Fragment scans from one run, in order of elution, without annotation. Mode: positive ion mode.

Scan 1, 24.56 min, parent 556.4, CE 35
Mass: 391.3 390.7 425.1 287.4 407.5 524.5 364.3 362.4 537.9 415.4 460.5 335.7 528.4 539.1 248.1 408.5 345.5 382.3
I: 100 46 31 27 24 21 21 19 19 19 19 17 16 15 15 12 9 9

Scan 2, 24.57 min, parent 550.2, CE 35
Mass: 385.2 340.0 341.1
I: 100 4 3

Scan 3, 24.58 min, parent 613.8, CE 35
Mass: 530.7 396.2 567.2 305.0 387.2 447.1 244.8
I: 100 58 52 35 28 24 10

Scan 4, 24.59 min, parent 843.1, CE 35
Mass: 677.3 661.5 745.8 785.5 759.9 754.9 616.4 833.5 798.8 614.9 540.5
I: 100 38 35 33 25 25 19 12 9 9 8

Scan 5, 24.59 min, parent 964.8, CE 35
Mass: 947.5 901.8 900.5 690.6 930.0 833.4 706.5 799.1 864.1 790.3 687.4 909.1 743.5
I: 100 60 46 43 41 41 29 23 20 19 15 12 11

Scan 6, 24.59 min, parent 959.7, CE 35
Mass: 757.2
I: 100

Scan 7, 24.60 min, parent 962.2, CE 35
Mass: 719.5 702.7 881.8 888.2 683.6 943.7 851.0 741.5 440.5 346.3 354.5 784.6 691.6 684.3 543.4 863.6 501.5 560.4
I: 100 25 15 15 12 10 10 10 10 9 9 8 5 5 4 4 3 3

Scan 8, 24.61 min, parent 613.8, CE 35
Mass: 447.7 596.3 449.2 448.3 496.9 602.3 369.2 430.3 567.0 458.9 484.2 579.4 351.4 464.4 429.4 446.2 595.1 445.3
I: 100 25 21 19 15 15 14 14 13 13 10 9 9 9 7 7 6 6

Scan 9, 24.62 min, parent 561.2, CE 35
Mass: 471.3 489.4 334.3 543.2 358.3 335.4 268.2 340.1 396.2 378.2 544.2 226.2 490.3 244.1 472.5 433.4 430.2 285.2
I: 100 80 51 28 28 22 15 11 9 7 4 4 3 3 2 2 2 2

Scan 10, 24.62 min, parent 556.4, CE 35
Mass: 391.1 520.6 539.2 407.5 373.3 311.8 479.3 453.5 441.3 391.8 538.5 396.0 357.1 335.4 382.2 474.6 412.5 304.3
I: 100 9 9 9 7 7 6 5 5 5 4 4 3 3 3 3 3 3

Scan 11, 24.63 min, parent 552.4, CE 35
Mass: 387.3 386.3 326.2 406.2 385.3 534.2 258.1 535.2 423.3 409.8
I: 100 12 12 11 6 5 5 4 3 2

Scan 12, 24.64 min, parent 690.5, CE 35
Mass: 525.2 295.7 654.4 292.5 408.5 448.6 404.2
I: 100 76 67 35 24 22 21

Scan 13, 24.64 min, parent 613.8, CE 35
Mass: 448.1 449.0 583.0 515.2 596.7 496.9 242.0 485.5 452.2 425.2 387.4 570.2 556.1 195.4 330.4 567.2 314.2 446.9
I: 100 26 24 20 13 12 9 8 8 7 7 7 7 6 6 6 4 3

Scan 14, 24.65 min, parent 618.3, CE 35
Mass: 453.2 261.1 412.2 299.2 358.4
I: 100 79 66 55 42

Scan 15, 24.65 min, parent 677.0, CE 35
Mass: 512.2 616.8 569.7 659.6 432.3 593.9 658.2 562.4 662.3 592.6 660.8 428.2 490.1
I: 100 63 52 49 45 29 26 26 15 14 9 9 9

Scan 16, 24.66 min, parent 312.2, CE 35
Mass: 197.0 213.1 169.0
I: 100 36 13

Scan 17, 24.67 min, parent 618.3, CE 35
Mass: 453.1 389.4 567.4 534.9 591.4 351.4 478.2 381.3 356.2 535.9 499.3 528.4 537.6 391.9 244.0 581.9 595.1 546.6
I: 100 83 60 59 54 44 30 30 26 26 21 20 18 18 14 14 12 12

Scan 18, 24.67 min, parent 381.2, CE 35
Mass: 276.1 363.2 364.2 258.7 253.2 259.3 252.3
I: 100 69 7 4 3 3 3

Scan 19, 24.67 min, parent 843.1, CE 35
Mass: 677.1 409.4 521.2 742.6 678.4 798.6 230.7 443.6
I: 100 71 50 42 26 25 23 20

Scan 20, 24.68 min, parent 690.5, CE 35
Mass: 535.3 672.2 597.8 625.4 507.2 408.9 472.3 579.5 525.6 655.2 366.3 465.3
I: 100 92 78 78 65 57 44 31 29 24 19 15

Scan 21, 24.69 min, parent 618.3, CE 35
Mass: 376.6 597.1 453.1 573.8 536.0 392.4 609.5 600.2 599.4 528.1 525.1 485.6 454.0 520.8 391.1 430.4 223.4 374.5
I: 100 89 85 76 72 71 61 58 57 51 39 39 38 34 29 29 28 25

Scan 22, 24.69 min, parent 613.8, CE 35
Mass: 448.2 447.1 449.1 531.0 387.3 595.1 596.1 386.2 530.2 430.3 540.6 603.2 507.4 583.7 429.0 435.4 571.2 398.3
I: 100 46 44 39 23 20 19 17 15 14 11 9 9 8 8 8 7 7

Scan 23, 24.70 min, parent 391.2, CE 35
Mass: 226.1 149.0 373.2 278.7 279.4 260.1 209.3 229.3 147.8 199.1 258.1 349.7 329.9 354.1
I: 100 37 17 15 12 10 6 5 5 4 4 3 3 2

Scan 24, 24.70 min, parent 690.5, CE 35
Mass: 525.1 654.1 464.3 572.4 544.3 591.5 540.5 515.4 509.2 580.1 646.6 245.2 612.2 383.5 543.1 433.5 262.4 336.4
I: 100 70 51 45 37 23 23 22 20 18 17 17 14 12 11 8 7 5

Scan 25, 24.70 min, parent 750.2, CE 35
Mass: 732.9 737.7 396.5 377.4 585.2 520.5 524.1 685.6 599.4 645.3 621.1 567.2 619.1 541.9 266.8 320.3 490.1 642.6
I: 100 41 39 29 26 24 23 21 21 19 18 17 15 13 11 10 9 7

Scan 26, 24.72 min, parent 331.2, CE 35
Mass: 166.1 313.1 242.4 285.3 156.1 129.0 120.2 200.8 131.9 254.8
I: 100 14 7 4 4 3 3 3 2 2

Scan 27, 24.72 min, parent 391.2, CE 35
Mass: 226.1 148.9 373.2 279.0 166.9 260.4 355.3 242.7 278.0 318.7 198.4 236.1 329.2 358.9 254.1 147.3 374.3 253.3
I: 100 63 55 30 26 21 13 11 8 8 8 7 7 6 5 5 5 4

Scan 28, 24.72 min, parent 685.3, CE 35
Mass: 520.3
I: 100

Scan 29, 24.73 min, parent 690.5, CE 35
Mass: 524.8 464.2 542.8 647.2 672.2 607.8 446.2 661.7 673.8 542.0 469.1 540.1 508.8 654.0 644.5 646.4 525.9 664.0
I: 100 80 65 63 62 60 39 39 38 37 30 29 28 26 25 23 20 15

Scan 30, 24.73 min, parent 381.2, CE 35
Mass: 276.1 363.2 252.1 364.3 346.2 259.1
I: 100 63 6 6 5 4

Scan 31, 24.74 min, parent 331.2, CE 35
Mass: 165.9 313.1 156.0 285.1 314.2 120.1 322.1 241.9 267.2 216.2 183.2 157.2 171.6 205.2 203.0 249.1 323.2 103.1
I: 100 26 18 15 9 8 7 6 6 5 4 4 3 3 3 2 2 2

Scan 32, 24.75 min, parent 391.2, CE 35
Mass: 226.1 149.0 209.1 167.1 373.0 279.0 275.4 260.3 234.3 354.9 217.2 157.0
I: 100 14 11 10 9 7 5 5 4 3 2 2

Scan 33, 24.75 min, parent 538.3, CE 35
Mass: 312.2 373.3 459.5 509.6 521.3 466.3 382.3 520.6 514.4 408.2 310.1 296.3 423.9 197.0 335.1 212.9 270.2 311.0
I: 100 21 15 14 9 6 5 4 4 4 4 3 3 3 3 3 2 2

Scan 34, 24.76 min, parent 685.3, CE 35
Mass: 520.3 666.8
I: 100 2

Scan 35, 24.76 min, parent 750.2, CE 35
Mass: 668.0 485.1 708.2 584.3 521.2 732.0 731.3 438.3 567.2
I: 100 56 35 35 29 27 10 9 7

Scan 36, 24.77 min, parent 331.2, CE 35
Mass: 166.1 120.1 313.2 319.3 323.0 156.1 242.3 287.4 200.1 322.0 209.9 288.2 290.1
I: 100 16 11 7 5 5 3 3 3 2 2 2 2

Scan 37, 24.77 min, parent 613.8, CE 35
Mass: 448.1 387.2 595.2 550.2 596.2 530.9 499.4 558.2 496.9 446.2 548.8 584.2 447.0 520.6 601.5 444.2 533.3 406.5
I: 100 45 42 40 23 20 19 16 15 14 13 11 10 10 10 9 8 8

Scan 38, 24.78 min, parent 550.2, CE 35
Mass: 385.2
I: 100

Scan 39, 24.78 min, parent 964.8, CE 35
Mass: 402.5 738.0 927.6 273.3 901.4 523.4 699.4 798.7 614.7
I: 100 85 82 80 58 40 30 30 21

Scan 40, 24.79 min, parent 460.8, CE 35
Mass: 452.2 244.2 387.7 453.0 361.3 242.1 404.4 444.1 443.4 357.3 245.2 379.4 442.6 374.0 396.9 331.2 395.8 227.3
I: 100 96 25 18 13 11 11 11 10 9 9 7 7 6 6 6 6 5

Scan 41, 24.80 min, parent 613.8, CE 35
Mass: 448.1 387.1 531.1 499.7 595.2 448.9 581.5 550.3 187.1 603.5 430.8 258.1 391.9 446.2 405.6 437.4 484.1 441.6
I: 100 41 37 35 32 24 15 10 9 8 7 7 7 6 6 5 5 5

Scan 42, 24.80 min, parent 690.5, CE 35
Mass: 654.1 525.2 673.6 625.7 611.4 672.9 380.2 464.5 671.9 372.2 590.5 655.3 369.4 562.7 397.4 262.4 456.2 597.2
I: 100 89 62 60 39 35 32 30 25 23 22 22 21 20 18 17 17 14

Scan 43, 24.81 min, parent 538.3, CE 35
Mass: 312.2 405.3 425.2 392.4 321.2 310.3 373.2 329.1 202.4 213.3 366.6 520.5
I: 100 17 15 11 10 10 10 8 7 7 5 4

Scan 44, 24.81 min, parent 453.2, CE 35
Mass: 227.1 209.1 435.1 181.1
I: 100 8 5 2

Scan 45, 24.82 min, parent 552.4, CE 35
Mass: 387.2 386.4 326.1 385.2 507.6 334.5 533.9 515.0 406.4 190.0 357.0 499.0 544.4 258.2 333.1 213.2 209.9 277.2
I: 100 44 20 9 8 7 6 6 5 5 4 4 4 3 3 3 3 3

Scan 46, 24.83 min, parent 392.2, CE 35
Mass: 227.1 166.0 120.0 209.2
I: 100 51 7 2

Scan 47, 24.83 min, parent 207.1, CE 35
Mass: 151.1 133.0 178.9 145.0 161.2 189.0 89.0 199.2 192.2 149.1 131.0 123.0 86.9 118.9 162.6 116.7 165.3 164.0
I: 100 38 29 26 20 19 13 9 9 8 7 6 6 5 5 4 4 3

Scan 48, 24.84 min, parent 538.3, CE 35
Mass: 312.2 455.9 372.3 270.0 318.2 320.5 293.0 335.3 492.9 424.4 399.0 270.6 351.0
I: 100 13 12 12 10 10 8 7 6 4 3 3 2

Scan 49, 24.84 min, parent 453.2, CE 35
Mass: 227.1 209.1 435.2
I: 100 8 4

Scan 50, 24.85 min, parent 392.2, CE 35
Mass: 227.1 166.0 120.0
I: 100 52 7

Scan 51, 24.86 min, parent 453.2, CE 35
Mass: 227.1 209.1 438.5 181.0
I: 100 7 3 3

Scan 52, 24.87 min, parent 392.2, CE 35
Mass: 227.1 166.1 120.1 209.1
I: 100 47 6 2

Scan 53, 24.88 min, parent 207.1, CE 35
Mass: 144.9 133.1 189.0 148.0 178.9 151.2 117.1
I: 100 67 44 32 25 17 12

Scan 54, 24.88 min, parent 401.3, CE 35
Mass: 366.4 175.1 384.4 227.0 365.4 383.2 158.1 199.1 355.2 271.2 367.3 341.4 288.4 157.0 322.5
I: 100 80 38 13 11 10 6 5 5 4 4 2 2 2 2

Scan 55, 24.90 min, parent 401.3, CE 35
Mass: 366.3 175.1 384.4 227.1 365.3 199.1 383.2 355.3 158.1 271.1 367.3 157.1 341.2
I: 100 80 44 12 11 8 8 5 5 4 3 2 2

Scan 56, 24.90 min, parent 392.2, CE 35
Mass: 228.1 227.1 166.0 167.1 120.1 121.1 210.1
I: 100 94 61 48 10 6 2

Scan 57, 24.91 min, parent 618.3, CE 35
Mass: 506.1 535.9 575.0 488.3 411.3 601.6 602.4 454.3
I: 100 96 66 45 30 24 18 13

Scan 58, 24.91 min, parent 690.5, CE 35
Mass: 525.8 654.0 660.5 577.4 464.6 487.3 416.9 673.2 607.2 329.0 591.6 626.5 524.9 646.6 659.2 209.9 609.8 544.6
I: 100 82 35 26 26 24 24 23 21 20 20 19 18 17 14 13 10 10

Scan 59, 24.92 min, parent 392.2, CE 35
Mass: 227.1 228.1 166.0 167.1 120.0 121.0 210.1 375.0 209.1
I: 100 90 56 51 7 7 3 2 2

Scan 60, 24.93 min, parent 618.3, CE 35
Mass: 407.8 493.4 529.2 405.5 472.4 487.6
I: 100 88 84 73 43 28

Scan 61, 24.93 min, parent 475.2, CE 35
Mass: 249.2 391.4
I: 100 2

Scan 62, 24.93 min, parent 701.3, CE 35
Mass: 475.3 590.6 283.9 664.4 637.7 657.5 545.6 554.5 249.0
I: 100 52 45 35 32 22 20 16 11

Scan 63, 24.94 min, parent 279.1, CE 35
Mass: 149.9 133.0 262.1 103.9 261.1 216.1
I: 100 13 11 5 4 2

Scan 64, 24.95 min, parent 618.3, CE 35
Mass: 454.1 393.4 571.3 459.4 581.1 261.2 501.9 583.4 437.9 536.3 602.0 573.3 445.4 341.3 609.6 247.0 487.5 390.0
I: 100 49 45 42 33 30 30 30 29 29 26 25 24 23 22 22 20 19

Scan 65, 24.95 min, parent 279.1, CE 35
Mass: 150.0 133.0 262.1 104.0 261.0
I: 100 18 12 6 3

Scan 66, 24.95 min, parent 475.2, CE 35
Mass: 249.1
I: 100

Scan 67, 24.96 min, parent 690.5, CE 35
Mass: 464.3 525.3 608.5 626.5 672.3 559.4 545.1 653.9 646.5 498.3 687.8 247.3 562.4 673.5 250.2 645.4 424.4 449.0
I: 100 57 43 39 35 34 32 26 24 22 19 18 17 13 13 11 11 10

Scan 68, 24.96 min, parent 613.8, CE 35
Mass: 447.9 524.5 595.6 450.6 431.7 448.7 596.4 446.0 405.1 486.2 454.4 366.3 519.4 469.5 447.1 525.4 387.0 507.1
I: 100 95 72 38 25 23 22 21 19 18 18 16 14 14 12 12 11 9

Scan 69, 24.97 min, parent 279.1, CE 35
Mass: 150.0 133.0 262.0 103.9 215.9 261.1
I: 100 15 13 4 3 3

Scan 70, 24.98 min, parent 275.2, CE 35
Mass: 175.1 215.1 257.2 216.1 241.2 258.2 115.0 158.0 113.9 240.0 102.0 197.1 112.9 229.3 116.0 157.0
I: 100 39 35 26 16 14 9 8 8 5 4 4 4 2 2 2

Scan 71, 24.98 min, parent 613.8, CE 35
Mass: 524.4 448.3 596.5 387.2 447.2 450.5 449.3 446.1 525.5 595.1 577.3 469.6 499.4 382.3 530.9 485.7 484.2 431.5
I: 100 92 47 44 31 29 27 23 18 18 17 16 15 15 14 14 14 14

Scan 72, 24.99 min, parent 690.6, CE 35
Mass: 525.1 356.2 544.2 482.7 581.0 682.0 654.4 668.5 562.7 681.1 672.8 464.5 542.1 483.4 317.4 411.5 408.9 498.1
I: 100 61 60 59 52 48 42 40 37 36 33 24 21 21 20 19 19 18

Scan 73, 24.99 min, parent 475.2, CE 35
Mass: 249.1
I: 100

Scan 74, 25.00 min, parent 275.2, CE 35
Mass: 175.1 215.2 216.1 257.2 241.2 258.2 158.1 115.0 102.0 240.4 114.0 197.1 140.1 116.1 113.0 157.1
I: 100 43 29 26 17 13 9 9 7 6 5 5 2 2 2 2

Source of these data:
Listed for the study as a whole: food metagenome, blank sample
Mass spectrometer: LTQ-FT (Thermo Fisher Scientific)
Sample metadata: food: Cheese (Parmesan); organism: food metagenome
Dataset: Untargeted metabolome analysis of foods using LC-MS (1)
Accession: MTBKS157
